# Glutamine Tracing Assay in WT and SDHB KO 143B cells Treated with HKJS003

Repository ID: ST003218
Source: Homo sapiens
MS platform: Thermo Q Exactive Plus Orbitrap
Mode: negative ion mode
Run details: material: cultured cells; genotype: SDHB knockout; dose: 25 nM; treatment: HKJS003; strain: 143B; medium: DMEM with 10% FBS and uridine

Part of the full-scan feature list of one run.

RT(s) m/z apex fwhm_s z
581 74.998 1.5e5 16 -
581 374.957 1.2e5 12 -
581 429.021 1.0e5 14 1
581 129.038 8.8e4 11 -
581 412.870 7.6e4 22 -
581 230.991 6.4e4 10 -
581 488.878 6.2e4 14 -
581 308.058 5.5e4 26 -
583 276.980 3.1e5 15 1
583 90.026 1.8e5 27 -
583 198.917 1.7e5 26 -
583 436.828 1.5e5 17 -
583 510.860 8.3e4 16 -
583 364.945 7.6e4 10 -
583 472.934 7.0e4 17 -
583 324.981 5.3e4 10 -
583 375.954 5.3e4 13 -
583 240.984 5.2e4 9 -
583 570.911 4.8e4 14 -
584 196.950 1.0e5 19 -
584 133.019 1.0e5 7 -
584 281.116 7.5e4 4 -
584 269.916 7.4e4 9 -
584 93.045 6.8e4 6 -
584 330.880 6.2e4 19 -
584 115.050 6.2e4 26 -
584 294.928 5.3e4 3 -
584 296.870 4.7e4 17 -
584 260.125 1.1e5 16 -
585 173.082 3.7e5 6 -
585 216.089 3.7e5 6 -
585 146.035 3.6e5 7 -
585 481.167 3.5e5 16 1
585 137.034 3.3e5 6 -
585 201.078 3.2e5 6 -
585 164.046 2.9e5 6 -
585 158.046 2.9e5 7 -
585 117.019 2.7e5 4 -
585 213.089 2.5e5 6 -
585 196.062 2.4e5 6 -
585 225.089 2.3e5 7 -
585 135.055 2.2e5 4 -
585 174.067 2.2e5 6 -
585 212.094 1.9e5 14 -
585 146.054 1.9e5 6 -
585 151.050 1.9e5 7 -
585 205.073 1.8e5 6 -
585 200.094 1.7e5 6 -
585 203.093 1.7e5 7 -
585 204.089 1.7e5 4 -
585 159.030 1.7e5 6 -
585 132.019 1.6e5 22 -
585 237.089 1.5e5 6 -
585 115.014 1.4e5 6 -
585 172.051 1.4e5 4 -
585 243.100 1.3e5 5 -
585 217.073 1.3e5 13 -
585 149.035 1.3e5 6 -
585 239.105 1.2e5 7 -
585 115.029 1.1e5 4 -
585 230.068 1.1e5 4 -
585 242.105 1.0e5 6 -
585 170.046 1.0e5 17 -
585 248.080 9.1e4 19 -
585 132.040 8.6e4 12 -
585 131.044 8.4e4 17 -
585 282.111 8.3e4 4 -
585 496.186 7.7e4 14 -
585 218.104 7.3e4 9 -
585 236.096 6.7e4 48 -
585 187.097 6.5e4 29 -
585 294.111 6.0e4 6 -
585 266.116 5.9e4 4 -
585 226.109 5.6e4 4 -
585 231.100 5.5e4 4 -
585 226.085 5.5e4 3 -
585 229.073 5.1e4 4 -
585 234.100 5.1e4 6 -
585 273.111 5.0e4 4 -
585 271.095 4.9e4 13 -
585 245.116 4.8e4 4 -
585 239.068 4.7e4 6 -
585 296.127 4.7e4 4 -
587 509.199 1.9e5 16 1
587 225.061 1.4e5 14 -
587 314.113 1.3e5 10 -
587 434.865 1.1e5 22 -
587 142.050 7.6e4 83 -
587 326.935 5.3e4 12 -
587 532.843 7.6e4 23 -
588 495.183 3.1e5 14 -
588 182.996 2.2e5 40 -
588 340.203 2.0e5 46 -
588 467.152 1.1e5 16 1
588 277.033 9.0e4 6 -
588 308.099 8.8e4 9 -
588 117.068 7.7e4 22 -
588 136.961 6.8e4 12 -
588 198.898 6.8e4 22 -
588 411.093 5.6e4 9 -
588 290.037 5.0e4 12 1
588 246.968 4.7e4 7 -
588 311.109 4.7e4 10 -
589 437.177 2.5e5 25 1
589 313.116 1.9e5 10 -
589 395.130 1.4e5 27 1
590 133.991 1.8e5 110 -
590 198.893 1.4e5 38 -
590 387.011 9.3e4 12 -
590 265.148 8.4e4 54 1
590 125.023 6.9e4 17 -
590 394.847 6.6e4 27 -
590 173.118 6.2e4 13 -
590 110.975 5.0e4 6 -
590 409.146 3.8e5 27 1
591 136.990 1.6e5 52 -
591 203.067 1.5e5 13 -
591 176.889 6.2e4 9 -
591 119.072 5.6e4 6 -
591 213.149 5.4e4 14 -
593 194.900 2.5e5 38 -
593 274.141 1.3e5 11 -
593 179.884 1.2e5 33 -
593 152.985 1.2e5 23 -
593 158.035 1.1e5 14 -
593 314.881 1.0e5 35 -
593 176.046 9.7e4 14 -
593 176.057 8.8e4 14 -
593 208.084 8.6e4 12 -
593 188.094 7.4e4 14 -
593 187.073 7.4e4 10 -
593 155.107 7.1e4 20 -
593 172.070 6.8e4 14 -
593 74.992 6.5e4 16 -
593 143.035 6.4e4 6 -
593 217.073 6.2e4 14 -
593 388.959 6.1e4 13 -
593 123.030 5.6e4 6 -
593 535.038 1.7e5 10 1
593 603.966 6.9e4 14 1
594 203.057 1.0e5 14 -
594 89.013 9.2e4 14 -
594 427.020 6.1e4 10 -
594 137.986 6.0e4 9 -
594 147.055 5.5e4 9 -
594 88.003 5.2e4 14 -
596 263.476 1.9e5 12 2
596 170.996 1.2e5 68 -
596 182.963 9.4e4 265 -
596 530.949 9.0e4 14 -
596 354.839 9.0e4 24 -
596 226.996 8.3e4 12 -
596 282.523 7.7e4 10 -
596 429.013 6.6e4 12 -
596 509.977 2.9e5 14 1
597 527.957 3.8e5 12 1
597 426.023 2.8e5 13 -
597 200.057 1.3e5 14 -
597 142.040 1.1e5 14 -
597 184.998 1.0e5 14 -
597 182.046 8.8e4 9 -
597 573.964 7.9e4 16 -
597 545.969 7.1e4 16 1
597 428.016 6.3e4 15 -
597 155.045 5.8e4 10 -
597 281.979 5.6e4 9 -
597 569.055 2.8e5 12 1
597 531.948 5.1e4 13 1
598 625.949 1.1e5 21 -
598 563.033 6.8e4 13 1
598 200.173 5.0e4 9 -
599 282.021 3.8e5 11 -
599 323.029 6.8e4 14 -
600 117.019 1.7e5 4 -
600 156.056 1.1e5 14 -
600 164.115 7.5e4 58 -
600 87.039 6.8e4 16 -
600 189.041 5.4e4 6 -
600 271.095 5.3e4 9 -
600 99.044 5.2e4 20 -
600 137.054 4.7e4 6 -
600 664.974 2.0e5 10 1
600 587.031 1.3e5 11 -
601 685.008 1.9e5 13 1
601 502.921 6.6e4 12 1
601 218.104 5.3e4 9 -
603 272.000 2.0e5 15 -
603 193.065 1.5e5 10 -
603 80.010 6.1e4 51 -
604 296.820 1.2e5 29 1
604 190.048 1.2e5 12 -
604 169.086 6.3e4 20 -
604 104.034 5.6e4 6 -
604 293.129 5.4e4 10 -
604 289.116 4.9e4 9 -
604 371.926 4.9e4 10 -
604 405.000 4.7e4 14 -
606 76.003 1.7e5 39 -
606 117.019 1.5e5 7 -
606 194.062 7.1e4 12 -
